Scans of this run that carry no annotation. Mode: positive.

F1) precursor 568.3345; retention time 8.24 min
{133.099, 6}
{136.123, 6}
{149.116, 9}
{179.142, 6}
{184.069, 9}
{197.057, 11}
{210.109, 6}
{215.066, 14}
{225.125, 9}
{226.126, 20}
{231.176, 6}
{240.104, 6}
{253.118, 12}
{257.191, 6}
{267.175, 6}
{281.187, 15}
{282.190, 7}
{296.214, 7}
{309.182, 66}
{309.257, 6}
{310.188, 12}
{313.234, 7}
{324.240, 6}
{328.126, 6}
{337.252, 15}
{338.253, 10}
{365.245, 100}
{365.326, 6}
{366.251, 28}
{421.313, 27}
{426.005, 6}
{438.198, 13}
{466.267, 13}
{494.259, 14}
{548.371, 7}
{550.320, 21}

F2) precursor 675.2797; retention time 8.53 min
{124.996, 4}
{133.062, 2}
{133.084, 4}
{157.009, 3}
{162.091, 3}
{172.991, 2}
{184.072, 17}
{210.115, 3}
{212.131, 3}
{221.121, 3}
{245.973, 3}
{282.081, 3}
{282.135, 3}
{287.256, 2}
{295.159, 3}
{301.073, 3}
{337.314, 3}
{345.286, 3}
{350.305, 2}
{381.267, 3}
{391.276, 3}
{392.924, 3}
{409.169, 6}
{410.182, 6}
{433.265, 3}
{446.329, 2}
{471.124, 6}
{471.299, 3}
{472.127, 2}
{495.376, 2}
{500.067, 3}
{503.117, 3}
{520.806, 3}
{537.370, 3}
{672.345, 3}
{675.280, 100}

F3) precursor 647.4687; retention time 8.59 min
{110.069, 16}
{119.089, 11}
{133.101, 13}
{158.963, 12}
{160.108, 16}
{184.067, 11}
{199.028, 13}
{211.107, 13}
{234.123, 11}
{239.045, 13}
{256.992, 15}
{258.182, 12}
{267.996, 12}
{272.069, 12}
{284.202, 14}
{290.137, 13}
{336.868, 11}
{340.105, 15}
{343.194, 91}
{344.200, 26}
{345.175, 14}
{361.200, 22}
{364.794, 11}
{379.089, 11}
{401.988, 12}
{446.522, 12}
{502.315, 12}
{538.209, 11}
{539.156, 48}
{548.258, 11}
{553.053, 15}
{560.388, 11}
{585.119, 11}
{595.221, 32}
{643.998, 12}
{647.470, 100}

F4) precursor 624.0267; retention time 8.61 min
{393.966, 3}
{455.980, 3}
{475.987, 3}
{477.982, 5}
{539.999, 11}
{558.009, 4}
{622.022, 100}
{624.026, 3}

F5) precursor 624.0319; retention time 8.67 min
{393.969, 2}
{413.974, 2}
{455.985, 3}
{475.990, 3}
{477.987, 5}
{540.004, 11}
{558.014, 4}
{622.028, 100}
{624.032, 3}

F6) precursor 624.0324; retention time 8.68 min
{351.958, 2}
{393.969, 3}
{455.985, 3}
{475.991, 4}
{477.988, 5}
{540.004, 13}
{541.006, 2}
{558.014, 4}
{622.028, 100}
{624.030, 3}

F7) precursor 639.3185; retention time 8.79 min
{147.020, 14}
{169.081, 10}
{170.106, 13}
{175.014, 21}
{177.120, 10}
{184.077, 11}
{194.084, 11}
{213.064, 11}
{215.088, 12}
{223.094, 11}
{231.081, 11}
{263.076, 10}
{279.107, 21}
{280.115, 10}
{293.216, 11}
{297.122, 26}
{297.174, 12}
{311.197, 10}
{321.032, 11}
{323.184, 22}
{339.218, 11}
{349.060, 11}
{353.186, 100}
{353.239, 13}
{354.183, 28}
{354.245, 11}
{371.197, 19}
{375.117, 11}
{431.340, 11}
{462.310, 10}
{475.879, 14}
{482.375, 12}
{507.326, 11}
{517.088, 11}
{583.260, 29}
{639.319, 73}

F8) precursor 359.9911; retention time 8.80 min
{67.955, 9}
{117.957, 8}
{119.016, 8}
{123.116, 8}
{194.112, 9}
{201.092, 50}
{203.095, 9}
{209.067, 8}
{215.138, 20}
{227.135, 9}
{233.910, 10}
{241.161, 10}
{245.032, 9}
{247.128, 8}
{253.047, 10}
{255.169, 13}
{256.107, 12}
{256.188, 13}
{257.152, 22}
{258.157, 13}
{261.264, 11}
{279.234, 8}
{283.170, 19}
{283.204, 10}
{284.165, 8}
{298.192, 52}
{299.198, 13}
{300.203, 10}
{301.216, 9}
{311.161, 20}
{314.346, 8}
{322.851, 10}
{326.188, 19}
{327.183, 12}
{341.211, 100}
{342.214, 35}

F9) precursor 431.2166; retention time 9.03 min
{101.069, 9}
{107.089, 9}
{109.096, 8}
{110.105, 10}
{115.965, 9}
{125.940, 8}
{133.928, 17}
{135.921, 9}
{137.947, 7}
{140.070, 8}
{151.936, 8}
{153.941, 9}
{156.974, 9}
{159.121, 8}
{179.019, 9}
{184.077, 8}
{189.000, 7}
{192.956, 9}
{201.043, 8}
{205.986, 9}
{207.014, 8}
{221.097, 7}
{240.094, 11}
{241.974, 7}
{270.089, 9}
{287.794, 10}
{295.215, 8}
{339.145, 8}
{344.086, 8}
{345.238, 8}
{349.104, 9}
{363.212, 8}
{369.154, 9}
{387.321, 8}
{429.328, 8}
{431.215, 100}

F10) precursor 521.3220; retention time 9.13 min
{114.091, 2}
{123.081, 2}
{124.998, 2}
{148.038, 2}
{175.149, 2}
{179.102, 2}
{180.979, 2}
{184.073, 3}
{187.865, 2}
{212.930, 2}
{218.089, 2}
{243.184, 2}
{245.079, 2}
{254.906, 2}
{260.984, 2}
{309.274, 2}
{329.045, 2}
{331.181, 2}
{333.179, 2}
{336.751, 2}
{362.270, 2}
{375.336, 2}
{379.181, 2}
{381.298, 2}
{387.252, 2}
{389.335, 2}
{402.370, 2}
{404.107, 2}
{421.208, 2}
{462.382, 2}
{464.251, 2}
{465.266, 3}
{510.114, 2}
{519.386, 2}
{519.430, 2}
{521.321, 100}

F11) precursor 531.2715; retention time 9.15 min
{96.086, 8}
{105.093, 10}
{119.084, 100}
{120.088, 15}
{121.100, 9}
{123.041, 9}
{131.054, 9}
{133.062, 24}
{135.085, 9}
{146.105, 10}
{149.133, 10}
{177.091, 10}
{183.047, 8}
{206.086, 9}
{233.075, 10}
{255.093, 8}
{261.961, 8}
{263.124, 17}
{279.174, 8}
{293.206, 8}
{301.135, 8}
{317.115, 8}
{322.115, 8}
{325.230, 10}
{328.216, 9}
{335.960, 10}
{341.304, 10}
{345.241, 10}
{353.198, 7}
{356.782, 12}
{359.212, 8}
{361.793, 8}
{374.266, 7}
{413.810, 8}
{529.347, 8}
{529.403, 44}

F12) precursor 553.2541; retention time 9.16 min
{95.083, 2}
{102.061, 3}
{110.069, 3}
{119.050, 3}
{119.084, 3}
{120.083, 3}
{137.056, 3}
{151.108, 3}
{153.049, 2}
{155.011, 4}
{184.070, 6}
{230.774, 3}
{233.035, 3}
{234.817, 2}
{285.108, 7}
{299.175, 2}
{301.129, 2}
{314.226, 3}
{327.093, 3}
{331.241, 3}
{332.207, 3}
{366.938, 3}
{367.270, 3}
{378.454, 3}
{389.169, 2}
{418.302, 3}
{419.180, 7}
{420.177, 5}
{445.095, 3}
{454.326, 3}
{455.327, 2}
{504.333, 3}
{520.438, 2}
{538.527, 2}
{541.580, 2}
{553.253, 100}

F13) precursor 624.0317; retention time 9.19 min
{393.968, 3}
{413.975, 2}
{415.972, 2}
{455.985, 2}
{475.992, 3}
{477.987, 5}
{540.004, 14}
{558.013, 4}
{622.028, 100}
{624.031, 3}

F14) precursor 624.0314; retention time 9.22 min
{393.969, 3}
{413.974, 3}
{415.971, 2}
{455.986, 3}
{475.992, 4}
{477.988, 6}
{540.004, 13}
{541.006, 2}
{558.015, 4}
{622.028, 100}
{624.032, 3}

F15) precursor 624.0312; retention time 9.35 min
{393.968, 3}
{413.974, 2}
{455.986, 2}
{475.993, 3}
{477.986, 5}
{540.004, 12}
{558.015, 4}
{622.029, 100}
{624.032, 3}

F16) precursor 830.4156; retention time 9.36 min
{151.074, 9}
{162.091, 9}
{166.086, 9}
{180.042, 9}
{184.072, 100}
{185.074, 9}
{194.126, 10}
{215.216, 9}
{223.141, 9}
{236.180, 10}
{256.012, 9}
{277.175, 9}
{291.025, 10}
{307.301, 9}
{338.830, 9}
{339.225, 12}
{354.125, 9}
{359.208, 9}
{381.304, 11}
{383.311, 9}
{423.363, 10}
{442.277, 9}
{448.280, 9}
{463.914, 9}
{493.113, 9}
{498.300, 10}
{553.240, 9}
{556.175, 9}
{557.308, 9}
{573.127, 9}
{592.252, 9}
{593.261, 10}
{643.282, 10}
{669.590, 9}
{828.565, 9}
{830.415, 67}

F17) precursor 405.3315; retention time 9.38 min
{119.083, 8}
{131.084, 9}
{150.088, 8}
{153.094, 10}
{162.879, 9}
{169.159, 11}
{170.984, 9}
{175.023, 8}
{183.023, 8}
{190.125, 9}
{194.977, 8}
{195.038, 10}
{201.865, 8}
{222.142, 11}
{223.046, 9}
{238.093, 9}
{244.053, 12}
{247.081, 9}
{249.160, 9}
{250.175, 9}
{255.062, 10}
{257.148, 9}
{281.070, 8}
{298.801, 9}
{309.953, 8}
{321.156, 9}
{321.205, 32}
{332.961, 9}
{334.974, 11}
{335.349, 11}
{339.220, 32}
{373.963, 8}
{378.191, 8}
{396.265, 8}
{403.313, 13}
{405.331, 100}

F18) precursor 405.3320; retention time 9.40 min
{95.070, 12}
{97.061, 9}
{98.985, 11}
{107.994, 9}
{118.994, 9}
{131.084, 10}
{136.074, 11}
{149.014, 11}
{153.052, 12}
{155.008, 11}
{156.980, 13}
{157.034, 8}
{169.102, 9}
{177.038, 9}
{185.884, 10}
{209.026, 13}
{217.081, 9}
{220.170, 9}
{233.069, 9}
{233.145, 10}
{245.107, 9}
{254.215, 9}
{265.969, 12}
{283.137, 11}
{297.279, 9}
{321.208, 14}
{322.219, 10}
{339.217, 31}
{343.184, 12}
{348.169, 10}
{353.822, 10}
{357.263, 10}
{361.321, 13}
{389.093, 9}
{403.312, 8}
{405.332, 100}

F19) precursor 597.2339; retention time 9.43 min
{91.032, 17}
{103.073, 15}
{109.100, 14}
{110.061, 16}
{141.072, 14}
{153.015, 15}
{157.059, 14}
{175.068, 14}
{176.074, 14}
{183.007, 14}
{189.006, 16}
{196.941, 14}
{200.025, 13}
{211.879, 15}
{243.033, 15}
{248.060, 16}
{253.069, 17}
{255.041, 20}
{295.107, 14}
{299.162, 13}
{349.346, 13}
{353.013, 55}
{373.233, 13}
{382.716, 13}
{405.723, 15}
{407.101, 13}
{410.078, 14}
{429.044, 31}
{436.324, 13}
{485.108, 48}
{486.121, 28}
{497.221, 16}
{541.172, 100}
{558.007, 18}
{595.372, 16}
{597.239, 48}

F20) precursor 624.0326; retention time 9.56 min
{393.969, 3}
{413.975, 2}
{455.985, 3}
{475.991, 3}
{477.988, 5}
{540.005, 13}
{558.016, 4}
{621.310, 2}
{622.029, 100}
{624.031, 2}

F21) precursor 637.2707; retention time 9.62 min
{106.036, 3}
{137.043, 2}
{147.109, 7}
{153.045, 2}
{175.003, 3}
{189.156, 3}
{211.080, 2}
{218.009, 2}
{239.033, 8}
{250.106, 3}
{260.981, 2}
{295.095, 4}
{313.098, 2}
{337.005, 40}
{338.010, 3}
{339.169, 3}
{377.158, 2}
{392.973, 2}
{393.065, 36}
{394.069, 9}
{394.164, 3}
{395.075, 3}
{413.036, 4}
{449.122, 3}
{469.091, 11}
{470.100, 3}
{525.152, 47}
{525.230, 3}
{526.157, 15}
{581.213, 100}
{582.216, 34}
{582.306, 3}
{583.222, 7}
{583.915, 2}
{584.217, 2}
{637.274, 43}

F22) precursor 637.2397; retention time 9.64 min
{147.101, 9}
{239.021, 6}
{295.077, 3}
{336.989, 40}
{337.991, 5}
{393.045, 33}
{394.048, 7}
{469.069, 6}
{525.125, 38}
{526.129, 11}
{527.133, 2}
{581.183, 100}
{582.186, 30}
{583.189, 6}
{637.239, 29}

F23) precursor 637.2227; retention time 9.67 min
{147.097, 9}
{239.014, 5}
{295.068, 3}
{336.979, 43}
{337.981, 5}
{393.034, 44}
{394.036, 7}
{469.054, 8}
{525.109, 46}
{526.112, 10}
{581.166, 100}
{582.168, 34}
{583.170, 6}
{637.220, 36}

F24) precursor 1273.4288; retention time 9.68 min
{525.107, 3}
{581.164, 31}
{582.166, 8}
{637.220, 100}
{638.222, 31}
{639.224, 6}

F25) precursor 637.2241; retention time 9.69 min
{147.097, 11}
{239.014, 7}
{295.069, 3}
{336.979, 44}
{337.981, 5}
{393.034, 55}
{394.037, 7}
{469.055, 10}
{525.110, 48}
{526.112, 12}
{581.166, 100}
{582.168, 35}
{583.170, 7}
{637.221, 32}

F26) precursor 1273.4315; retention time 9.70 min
{525.107, 3}
{581.164, 34}
{582.166, 10}
{583.168, 2}
{637.220, 100}
{638.222, 30}
{639.225, 7}

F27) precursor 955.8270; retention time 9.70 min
{336.978, 4}
{393.032, 7}
{525.109, 11}
{526.110, 3}
{581.164, 68}
{582.167, 22}
{583.169, 5}
{637.219, 100}
{638.222, 33}
{639.224, 8}

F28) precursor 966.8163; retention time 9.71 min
{336.974, 4}
{393.031, 6}
{469.054, 2}
{525.108, 11}
{526.106, 3}
{581.163, 61}
{582.166, 22}
{583.170, 5}
{637.219, 100}
{638.221, 34}
{639.225, 11}
{659.198, 92}
{660.199, 36}
{661.204, 8}

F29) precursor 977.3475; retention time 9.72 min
{581.189, 7}
{637.247, 15}
{638.249, 6}
{639.251, 3}
{659.227, 100}
{660.231, 30}
{661.233, 8}
{662.238, 2}
{677.234, 3}

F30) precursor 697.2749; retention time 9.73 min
{147.104, 3}
{336.993, 3}
{393.048, 4}
{525.131, 5}
{526.137, 3}
{581.190, 16}
{582.194, 5}
{637.246, 15}
{638.247, 6}
{659.226, 100}
{660.232, 22}

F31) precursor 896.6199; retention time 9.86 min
{49.900, 6}
{184.075, 6}
{185.075, 11}
{187.978, 9}
{210.924, 7}
{247.241, 8}
{264.260, 11}
{264.301, 9}
{265.260, 10}
{272.259, 11}
{273.252, 7}
{274.987, 8}
{282.278, 19}
{300.283, 11}
{314.264, 7}
{326.821, 7}
{341.295, 7}
{343.303, 7}
{458.893, 7}
{464.339, 7}
{492.470, 8}
{519.478, 7}
{531.704, 6}
{536.494, 9}
{543.030, 8}
{554.505, 100}
{555.159, 6}
{555.508, 17}
{556.512, 11}
{572.514, 59}
{573.523, 26}
{626.360, 7}
{626.634, 7}
{659.297, 7}
{686.630, 6}
{862.989, 7}

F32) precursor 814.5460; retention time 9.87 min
{63.044, 3}
{104.105, 3}
{108.086, 3}
{111.970, 3}
{115.987, 3}
{125.000, 11}
{135.115, 4}
{148.153, 3}
{149.095, 4}
{166.062, 3}
{175.014, 3}
{184.071, 100}
{185.074, 3}
{191.106, 3}
{247.244, 3}
{275.171, 3}
{292.931, 3}
{294.307, 3}
{315.183, 3}
{316.190, 3}
{333.203, 3}
{334.222, 3}
{358.287, 3}
{373.226, 3}
{384.243, 3}
{386.170, 3}
{398.172, 3}
{423.417, 3}
{438.295, 3}
{446.960, 3}
{514.357, 3}
{534.320, 3}
{537.647, 4}
{564.391, 3}
{682.345, 3}
{814.551, 17}

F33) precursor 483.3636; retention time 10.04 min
{140.073, 7}
{143.105, 7}
{169.026, 6}
{173.012, 7}
{174.979, 7}
{177.091, 7}
{184.073, 7}
{192.868, 6}
{233.111, 9}
{239.177, 8}
{247.043, 6}
{263.896, 8}
{270.760, 8}
{278.139, 7}
{283.184, 7}
{288.045, 8}
{291.999, 8}
{293.993, 9}
{310.251, 7}
{318.171, 7}
{324.317, 6}
{332.954, 10}
{339.175, 6}
{339.292, 8}
{341.220, 7}
{354.825, 6}
{357.166, 7}
{377.168, 7}
{398.727, 7}
{405.339, 6}
{420.289, 6}
{439.340, 8}
{441.331, 13}
{480.339, 7}
{481.301, 8}
{483.365, 100}

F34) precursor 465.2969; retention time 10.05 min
{91.920, 10}
{98.980, 10}
{113.001, 41}
{121.102, 10}
{128.974, 11}
{130.101, 12}
{139.035, 10}
{140.025, 9}
{152.991, 11}
{153.015, 9}
{155.036, 9}
{167.012, 10}
{169.026, 28}
{179.102, 11}
{181.060, 12}
{184.027, 10}
{186.946, 9}
{190.998, 9}
{195.141, 9}
{198.014, 12}
{225.040, 10}
{225.087, 12}
{229.074, 10}
{257.107, 9}
{302.150, 12}
{312.330, 13}
{317.268, 10}
{328.195, 9}
{334.167, 13}
{335.192, 9}
{337.168, 10}
{353.845, 9}
{398.830, 10}
{449.400, 12}
{453.167, 11}
{465.295, 100}

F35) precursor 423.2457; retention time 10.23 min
{98.963, 20}
{143.001, 19}
{148.991, 30}
{153.017, 31}
{155.036, 34}
{156.980, 60}
{157.013, 25}
{158.994, 58}
{160.987, 30}
{167.007, 26}
{167.032, 23}
{169.051, 22}
{170.993, 67}
{173.008, 74}
{174.987, 89}
{176.982, 52}
{177.004, 41}
{181.051, 27}
{184.983, 75}
{185.008, 50}
{186.978, 29}
{187.004, 34}
{187.026, 33}
{189.004, 100}
{190.997, 36}
{195.066, 45}
{198.998, 26}
{199.023, 31}
{201.040, 25}
{203.024, 20}
{213.038, 27}
{283.115, 21}
{341.194, 33}
{342.200, 20}
{359.201, 38}
{377.214, 29}

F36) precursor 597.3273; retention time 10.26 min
{104.109, 6}
{109.110, 8}
{149.065, 7}
{168.008, 8}
{177.115, 7}
{182.969, 6}
{183.031, 8}
{184.074, 23}
{199.076, 7}
{228.149, 8}
{257.113, 6}
{272.115, 7}
{301.135, 7}
{309.129, 22}
{319.217, 7}
{321.207, 6}
{322.319, 9}
{331.150, 7}
{338.863, 8}
{347.839, 6}
{369.051, 7}
{392.177, 7}
{392.370, 7}
{413.940, 6}
{427.250, 7}
{435.303, 7}
{438.228, 6}
{442.252, 7}
{449.451, 7}
{527.139, 7}
{542.076, 6}
{559.707, 6}
{578.288, 7}
{595.392, 13}
{595.462, 8}
{597.328, 100}

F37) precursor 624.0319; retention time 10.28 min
{331.952, 3}
{393.969, 4}
{413.975, 2}
{415.971, 2}
{455.985, 3}
{475.991, 3}
{477.987, 6}
{540.004, 13}
{541.007, 2}
{558.014, 4}
{622.028, 100}
{624.033, 3}

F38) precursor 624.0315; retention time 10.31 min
{393.970, 5}
{413.975, 2}
{415.970, 2}
{455.986, 3}
{475.992, 4}
{477.987, 6}
{540.004, 13}
{541.006, 2}
{558.015, 5}
{622.028, 100}
{624.031, 2}

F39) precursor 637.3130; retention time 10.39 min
{86.050, 11}
{95.081, 10}
{107.081, 9}
{121.056, 10}
{123.111, 10}
{136.045, 8}
{143.075, 8}
{150.000, 8}
{165.023, 46}
{173.023, 10}
{184.009, 9}
{184.064, 31}
{187.999, 8}
{189.162, 10}
{217.145, 9}
{220.223, 9}
{229.088, 22}
{239.036, 9}
{239.071, 19}
{240.082, 8}
{241.050, 31}
{242.049, 8}
{297.110, 27}
{302.912, 9}
{317.191, 10}
{353.171, 100}
{353.217, 16}
{354.172, 16}
{359.115, 9}
{420.215, 19}
{525.170, 15}
{525.189, 17}
{581.247, 31}
{582.261, 23}
{583.256, 11}
{637.312, 60}

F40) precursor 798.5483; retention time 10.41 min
{99.093, 3}
{124.998, 4}
{137.054, 2}
{148.813, 2}
{149.087, 2}
{155.192, 2}
{161.098, 2}
{184.069, 100}
{185.072, 10}
{186.080, 5}
{193.152, 2}
{195.066, 3}
{217.157, 2}
{219.174, 2}
{320.963, 3}
{322.211, 2}
{339.289, 2}
{357.119, 2}
{384.766, 3}
{402.153, 2}
{414.091, 2}
{447.322, 3}
{463.941, 2}
{514.200, 2}
{552.330, 3}
{560.446, 2}
{599.259, 2}
{615.469, 2}
{780.517, 2}
{782.564, 3}
{798.548, 10}

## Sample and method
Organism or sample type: Homo sapiens
Mass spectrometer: maXis
Study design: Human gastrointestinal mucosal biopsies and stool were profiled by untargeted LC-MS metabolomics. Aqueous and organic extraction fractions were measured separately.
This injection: material: gastrointestinal mucosal biopsy or stool; method: organic extract, maXis
Title: Human dataset
